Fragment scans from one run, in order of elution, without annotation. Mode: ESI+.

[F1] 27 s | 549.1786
over 50% | 549.1786
4 to 15% | 129.1025
up to 4% | 148.0610, 196.8002, 236.7490, 256.9149, 289.8391, 396.0911

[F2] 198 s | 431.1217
over 50% | 224.0659
15 to 50% | 86.0968, 349.1491
4 to 15% | 389.2302
up to 4% | 78.0310, 81.0699, 91.9089, 103.9234, 104.9313, 107.8563, 145.1469, 157.1339, 170.9368, 186.1317, 225.0691, 259.7292, 390.2288

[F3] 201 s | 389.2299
over 50% | 389.2328
4 to 15% | 371.2195
up to 4% | 70.0653, 73.9690, 210.8382, 304.8384, 371.2598

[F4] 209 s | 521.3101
over 50% | 521.3083
4 to 15% | 58.9693, 72.0812, 86.0967, 243.1331, 276.2401, 294.0226, 459.3089, 503.2957

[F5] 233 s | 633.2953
over 50% | 383.1279
15 to 50% | 401.1385, 508.2130, 633.3004
4 to 15% | 58.0339, 86.1034, 99.1299, 113.0829, 134.0973, 221.1059, 224.0610, 233.1049, 302.9817, 481.0048, 502.9249
up to 4% | 61.0473

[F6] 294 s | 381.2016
over 50% | 381.2023
4 to 15% | 67.0545, 81.0701, 91.9116, 95.0857, 133.1011, 145.1009, 280.2626, 365.0582

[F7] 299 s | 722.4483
over 50% | 180.1020
15 to 50% | 305.1867, 430.2717
4 to 15% | 168.1021, 287.1737
up to 4% | 73.0700, 127.1678, 138.0914, 245.1641, 288.1602, 293.1857, 309.2986, 372.2485, 432.4025, 504.5779

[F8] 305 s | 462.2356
over 50% | 462.2363
15 to 50% | 216.0630, 269.1621, 337.1519
4 to 15% | 75.0266, 146.0575, 309.1572, 338.1581
up to 4% | 69.0701, 95.0854, 109.1016, 147.0650, 147.1164, 175.1486, 188.0683, 199.1475, 217.0712, 243.1859, 270.1646, 277.2550, 281.1627, 377.9144

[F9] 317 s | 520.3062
over 50% | 520.3081
4 to 15% | 204.0844, 305.7259, 358.4352, 501.3533

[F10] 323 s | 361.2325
over 50% | 361.2334
up to 4% | 69.0702, 81.0701, 95.0859, 148.1197, 161.1327, 181.8398

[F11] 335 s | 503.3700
over 50% | 503.3719
4 to 15% | 187.1129, 435.2488
up to 4% | 188.1371

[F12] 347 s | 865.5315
over 50% | 80.9481
15 to 50% | 437.2614, 473.2402
4 to 15% | 82.9451, 304.6756, 318.1686, 324.0601, 422.4709, 731.4518

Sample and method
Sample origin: Rattus norvegicus
Mass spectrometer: Q Exactive
Preparation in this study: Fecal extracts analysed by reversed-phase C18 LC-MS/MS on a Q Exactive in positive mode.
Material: feces
Treatment: prebiotic diet
Setting: normal light-dark cycle
Study: ONR Primary - Rat - fecal
Keywords: ONR, Stool, metabolomics, sleep, GNPS
